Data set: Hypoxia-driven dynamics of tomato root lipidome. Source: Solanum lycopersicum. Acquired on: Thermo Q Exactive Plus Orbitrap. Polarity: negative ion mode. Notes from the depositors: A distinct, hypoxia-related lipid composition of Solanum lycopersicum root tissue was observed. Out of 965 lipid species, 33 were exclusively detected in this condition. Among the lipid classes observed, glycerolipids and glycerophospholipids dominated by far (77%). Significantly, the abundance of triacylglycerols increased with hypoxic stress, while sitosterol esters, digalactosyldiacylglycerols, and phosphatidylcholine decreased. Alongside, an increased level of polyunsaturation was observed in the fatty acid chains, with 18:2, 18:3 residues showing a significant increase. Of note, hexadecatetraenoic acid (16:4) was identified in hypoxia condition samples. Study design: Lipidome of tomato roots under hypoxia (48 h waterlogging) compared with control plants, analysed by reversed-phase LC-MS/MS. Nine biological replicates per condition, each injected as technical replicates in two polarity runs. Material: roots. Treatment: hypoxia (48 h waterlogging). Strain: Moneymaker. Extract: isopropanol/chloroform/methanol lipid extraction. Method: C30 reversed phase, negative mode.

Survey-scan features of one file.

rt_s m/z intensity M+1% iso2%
1447 868.634 2.0e5 70 21
1447 371.224 1.2e5 - -
1447 239.060 8.2e4 - -
1447 313.079 6.4e4 - -
1447 165.040 6.3e4 - -
1447 112.991 5.2e4 - -
1448 928.702 3.1e5 65 19
1448 966.753 1.2e5 92 -
1448 708.650 8.3e4 43 -
1452 912.715 9.4e4 67 -
1456 983.732 1.5e5 60 22
1457 840.649 2.9e5 54 -
1460 991.746 1.5e5 57 -
1461 127.039 8.9e4 - -
1463 726.662 2.5e5 49 18
1463 235.085 2.4e5 - -
1463 112.981 2.0e5 - -
1463 112.946 1.6e5 - -
1463 130.928 1.1e5 - -
1463 102.931 5.5e4 - -
1464 852.649 4.7e5 57 19
1464 133.922 2.7e5 - -
1464 189.920 2.6e5 - -
1464 118.923 2.0e5 - -
1464 118.926 1.3e5 - -
1464 258.901 1.1e5 - -
1464 353.212 1.1e5 25 -
1464 156.894 1.0e5 - -
1464 682.636 1.0e5 52 -
1464 200.858 9.3e4 - -
1464 112.998 7.5e4 - -
1464 257.908 5.3e4 - -
1466 222.878 3.6e5 - -
1466 113.925 3.5e5 - -
1466 220.877 2.6e5 - -
1466 216.879 2.2e5 - -
1466 100.925 1.9e5 - -
1466 145.930 1.7e5 - -
1466 248.960 1.5e5 - -
1466 218.877 1.4e5 - -
1466 224.880 1.3e5 - -
1466 221.878 1.3e5 - -
1466 184.889 1.1e5 - -
1466 343.853 8.2e4 - -
1466 213.910 7.6e4 - -
1466 118.935 6.8e4 - -
1466 299.919 6.2e4 - -
1466 117.924 5.5e4 - -
1466 192.890 5.5e4 - -
1468 145.923 4.5e5 12 -
1468 219.878 2.5e5 - -
1468 916.702 2.1e5 75 20
1468 190.888 1.4e5 - -
1468 187.888 1.2e5 - -
1468 127.039 1.1e5 - -
1468 160.917 1.0e5 - -
1468 188.887 9.6e4 - -
1468 212.849 8.5e4 - -
1468 738.662 8.0e4 - -
1468 164.894 7.5e4 - -
1468 186.887 7.1e4 - -
1468 189.888 6.5e4 - -
1468 206.850 5.6e4 - -
1469 209.849 6.2e4 - -
1471 134.893 2.7e5 - -
1471 210.848 7.3e4 - -
1473 112.981 1.5e5 - -
1473 136.890 9.2e4 - -
1473 989.580 6.1e4 56 -
1474 145.050 4.3e5 - -
1474 113.023 2.9e5 - -
1474 158.892 5.7e4 - -
1474 793.657 5.4e4 67 -
1476 383.259 4.7e5 29 -
1476 114.933 2.5e5 - -
1476 415.224 2.3e5 26 -
1476 112.946 1.6e5 - -
1476 371.224 1.2e5 - -
1476 885.683 9.0e4 57 -
1476 111.007 6.9e4 - -
1476 112.998 6.9e4 - -
1477 156.980 3.8e5 - -
1477 117.918 2.3e5 - -
1477 768.673 2.1e5 38 -
1477 142.928 2.0e5 - -
1477 101.932 2.0e5 - -
1477 926.686 1.4e5 63 -
1477 159.893 1.2e5 - -
1477 160.892 1.1e5 - -
1477 643.179 9.6e4 57 -
1477 836.660 8.4e4 - -
1477 882.651 7.6e4 63 -
1477 101.940 5.3e4 - -
1479 226.978 3.4e5 - -
1479 100.925 1.9e5 - -
1479 551.199 1.9e5 26 -
1479 112.945 1.6e5 - -
1479 597.189 1.6e5 32 -
1479 162.892 1.5e5 - -
1479 437.206 1.5e5 27 -
1479 131.914 1.3e5 - -
1479 726.662 1.1e5 61 -
1479 248.960 7.8e4 - -
1479 134.921 7.5e4 - -
1479 407.169 7.1e4 - -
1479 433.369 6.8e4 38 -
1479 161.893 6.5e4 - -
1479 173.925 6.1e4 - -
1479 210.916 5.8e4 - -
1479 101.923 5.5e4 - -
1479 158.968 5.4e4 - -
1480 138.019 2.5e5 - -
1480 997.748 2.2e5 66 -
1480 127.039 9.0e4 - -
1482 845.652 1.5e5 62 -
1486 738.662 3.0e5 54 13
1486 165.040 5.4e4 - -
1487 239.060 7.4e4 - -
1487 313.079 5.7e4 - -
1490 828.649 4.6e5 55 15
1492 113.023 2.6e5 - -
1494 942.717 4.2e5 55 19
1494 551.199 2.2e5 36 -
1494 597.189 2.0e5 36 -
1494 112.979 8.4e4 - -
1494 160.978 6.2e4 - -
1495 189.920 2.7e5 - -
1495 112.988 1.6e5 - -
1495 184.889 9.5e4 - -
1495 290.866 9.4e4 - -
1495 213.910 9.2e4 - -
1495 257.909 7.6e4 - -
1495 173.925 6.7e4 - -
1495 288.865 6.6e4 - -
1495 101.940 6.1e4 - -
1497 133.922 2.6e5 - -
1497 220.877 2.5e5 - -
1497 342.855 2.1e5 - -
1497 112.980 2.1e5 - -
1497 190.888 1.8e5 - -
1497 145.930 1.8e5 - -
1497 224.880 1.6e5 - -
1497 218.878 1.4e5 - -
1497 187.888 1.1e5 - -
1497 180.972 1.1e5 - -
1497 206.972 7.1e4 - -
1497 161.893 7.0e4 - -
1497 192.890 6.9e4 - -
1497 251.885 6.3e4 - -
1497 210.916 5.8e4 - -
1499 117.935 5.5e5 - -
1499 248.960 4.6e5 - -
1499 222.878 4.3e5 - -
1499 341.857 2.1e5 - -
1499 156.894 1.2e5 - -
1499 188.887 1.2e5 - -
1499 160.917 1.1e5 - -
1499 106.917 1.0e5 - -
1499 197.963 9.1e4 - -
1499 271.016 8.6e4 - -
1499 287.866 7.3e4 - -
1499 186.887 7.2e4 - -
1499 164.894 7.0e4 - -
1499 284.867 6.4e4 - -
1499 980.768 6.4e4 75 -
1499 280.899 5.9e4 - -
1499 101.923 5.4e4 - -
1500 216.879 2.3e5 - -
1500 101.932 1.9e5 - -
1500 100.925 1.9e5 - -
1500 162.892 1.8e5 - -
1500 221.878 1.6e5 - -
1500 113.024 1.5e5 - -
1500 131.914 1.2e5 - -
1500 407.169 1.1e5 26 -
1500 127.039 1.1e5 - -
1500 183.897 8.5e4 - -
1500 200.858 7.5e4 - -
1500 158.892 7.4e4 - -
1500 332.827 7.4e4 - -
1500 927.731 6.8e4 - -
1500 118.935 6.8e4 - -
1500 189.888 6.6e4 - -
1500 329.902 6.0e4 - -
1500 173.868 6.0e4 - -
1500 157.900 5.9e4 - -
1500 241.856 5.6e4 - -
1500 294.950 5.6e4 - -
1500 150.933 5.2e4 - -
1502 145.923 4.7e5 - -
1502 156.980 3.3e5 - -
1502 118.923 3.3e5 - -
1502 219.878 2.6e5 - -
1502 142.928 2.3e5 - -
1502 112.988 2.2e5 - -
1502 437.206 1.4e5 25 -
1502 160.892 1.3e5 - -
1502 159.893 1.2e5 - -
1502 258.901 1.2e5 - -
1502 112.998 1.0e5 - -
1502 299.919 9.9e4 - -
1502 643.179 9.3e4 46 -
1502 336.856 7.3e4 - -
1502 196.878 6.5e4 - -
1502 134.921 6.2e4 - -
1502 170.832 6.2e4 - -
1503 112.945 1.9e5 - -
1503 959.732 1.8e5 72 -
1503 193.038 9.8e4 - -
1503 210.848 7.1e4 - -
1505 134.893 2.7e5 - -
1505 147.920 2.6e5 - -
1505 112.980 2.1e5 - -
1505 212.849 1.4e5 - -
1505 206.850 8.5e4 - -
1505 209.849 7.1e4 - -
1505 208.848 7.1e4 - -
1507 136.891 8.2e4 - -
1508 721.464 1.0e5 87 -
1510 752.678 1.3e5 47 -
1513 127.039 1.0e5 - -
1514 842.665 9.2e4 49 -
1514 113.023 1.7e5 - -
1514 844.740 6.0e4 84 -
1515 859.667 3.2e5 55 -
1516 239.060 1.6e5 - -
1516 313.079 1.1e5 - -
1516 165.040 1.0e5 - -
1516 545.494 7.6e4 - -
1516 223.028 7.0e4 - -
1520 117.935 4.7e5 - -
1520 236.083 2.3e5 - -
1520 740.678 2.1e5 48 -
1520 260.916 1.4e5 - -
1520 197.963 1.3e5 - -
1520 288.865 7.5e4 - -
1520 168.835 5.6e4 - -
1520 102.932 5.4e4 - -
1520 329.902 5.3e4 - -
1520 332.827 5.3e4 - -
1521 973.748 2.4e5 52 -
1521 146.927 5.6e4 - -
1521 112.972 5.6e4 - -
1525 163.839 6.6e4 - -
1526 299.919 1.1e5 - -
1526 112.947 1.1e5 - -
1526 170.832 8.7e4 - -
1526 165.836 6.6e4 - -
1526 200.858 5.6e4 - -
1528 407.169 1.3e5 - -
1528 173.868 6.7e4 - -
1529 117.935 5.5e5 - -
1529 160.917 1.2e5 - -
1529 118.926 1.2e5 - -
1529 193.931 7.5e4 - -
1531 145.050 3.9e5 - -
1531 113.023 3.1e5 - -
1531 118.923 3.1e5 - -
1531 114.933 2.3e5 - -
1531 101.932 1.8e5 - -
1531 117.918 1.7e5 - -
1531 180.972 1.3e5 - -
1531 710.668 1.2e5 - -
1531 258.901 1.0e5 - -
1531 271.016 9.6e4 - -
1531 643.179 8.8e4 46 -
1531 284.867 7.1e4 - -
1531 102.931 7.1e4 - -
1531 134.921 6.4e4 - -
1531 101.923 6.0e4 - -
1531 119.923 5.5e4 - -
1531 294.951 5.3e4 - -
1531 180.883 5.2e4 - -
1533 551.199 2.9e5 28 -
1533 113.925 2.6e5 - -
1533 130.928 1.1e5 - -
1533 251.885 8.3e4 - -
1533 236.930 8.1e4 - -
1533 176.912 7.7e4 - -
1533 158.892 7.2e4 - -
1533 210.916 6.3e4 - -
1533 319.873 6.0e4 - -
1533 844.741 5.8e4 - -
1534 112.945 2.3e5 - -
1534 597.189 2.1e5 37 -
1534 437.206 2.0e5 23 -
1534 112.981 1.7e5 - -
1534 183.897 1.1e5 - -
1534 433.369 5.9e4 - -
1536 885.683 4.6e5 55 21
1536 112.988 2.1e5 - -
1536 899.698 5.8e4 - -
1537 873.683 1.7e5 52 -
1541 239.060 2.5e5 - -
1541 313.079 2.0e5 - -
1541 165.040 1.5e5 - -
1541 136.890 1.2e5 - -
1541 223.028 1.0e5 - -
1541 722.472 8.2e4 76 -
1541 944.733 7.5e4 40 -
1541 754.694 6.9e4 65 -
1542 145.050 4.1e5 - -
1542 188.100 5.7e4 - -
1544 138.019 3.1e5 - -
1544 710.667 1.4e5 - -
1544 101.940 5.8e4 - -
1546 116.920 5.6e5 - -
1546 206.850 1.4e5 - -
1546 868.681 1.4e5 60 -
1546 208.848 1.0e5 - -
1547 112.998 7.4e4 - -
1549 643.179 6.7e4 67 -
1549 336.856 5.3e4 - -
1551 117.935 4.7e5 - -
1551 112.981 1.8e5 - -
1551 237.080 1.0e5 - -
1551 598.191 6.6e4 - -
1551 583.137 5.5e4 - -
1552 341.858 2.4e5 - -
1552 170.832 1.7e5 - -
1552 241.856 1.3e5 - -
1552 899.699 1.3e5 71 -
1552 280.899 9.2e4 - -
1552 243.853 8.6e4 - -
1552 332.827 7.9e4 - -
1552 190.859 7.0e4 - -
1552 329.902 6.9e4 - -
1552 246.852 6.5e4 - -
1552 319.873 6.4e4 - -
1552 262.912 5.9e4 - -
1552 294.950 5.8e4 - -
1552 192.856 5.6e4 - -
1554 197.963 3.9e5 - -
1554 180.972 2.9e5 - -
1554 342.855 2.4e5 - -
1554 163.839 2.2e5 - -
1554 183.897 1.9e5 - -
1554 165.836 1.9e5 - -
1554 154.973 1.4e5 - -
1554 173.868 1.1e5 - -
1554 195.025 1.1e5 - -
1554 340.860 1.0e5 - -
1554 846.756 9.8e4 - -
1554 251.885 9.4e4 - -
1554 172.829 9.1e4 - -
1554 168.835 8.9e4 - -
1554 129.878 8.8e4 - -
1554 175.865 7.2e4 - -
1554 139.907 7.0e4 - -
1554 131.875 6.1e4 - -
1554 185.894 5.9e4 - -
1554 125.891 5.8e4 - -
1554 293.050 5.6e4 - -
1554 124.893 5.6e4 - -
1554 320.060 5.5e4 - -
1557 887.699 5.5e5 58 22
1557 145.050 3.8e5 - -
1557 856.681 1.5e5 57 -
1559 113.023 2.4e5 - -
1560 117.935 4.0e5 - -
1560 239.060 1.8e5 - -
1560 313.079 1.2e5 - -
1560 165.040 1.2e5 - -
1562 271.016 1.4e5 - -
1564 597.189 1.6e5 - -
1564 437.206 1.4e5 - -
1564 258.901 6.6e4 - -
1564 644.181 5.3e4 - -
1565 117.935 4.6e5 - -
1565 121.028 3.0e5 - -
1567 211.850 9.2e4 - -
1567 214.846 8.1e4 - -
1568 209.849 1.7e5 - -
1568 214.851 1.1e5 - -
1570 134.893 4.0e5 - -
1570 136.891 1.3e5 - -
1572 206.850 1.5e5 - -
1572 180.859 9.0e4 - -
1572 177.859 5.7e4 - -
1572 174.860 5.7e4 - -
1572 135.894 5.3e4 - -
1573 212.849 2.5e5 - -
1573 882.696 2.4e5 55 -
1573 112.988 1.9e5 - -
1573 210.848 1.6e5 - -
1573 208.848 1.4e5 - -
1573 196.854 7.2e4 - -
1573 193.854 5.2e4 - -
1575 724.683 9.9e4 33 -
1577 111.007 6.1e4 - -
1577 112.991 5.7e4 - -
1578 913.715 4.8e5 50 22
1578 145.050 3.7e5 - -
1578 113.023 2.0e5 - -
1578 112.980 1.9e5 - -
1578 239.060 1.3e5 - -
1578 165.040 9.4e4 - -
1578 313.079 7.8e4 - -
1581 887.699 2.0e5 53 -
1583 643.179 5.6e4 64 -
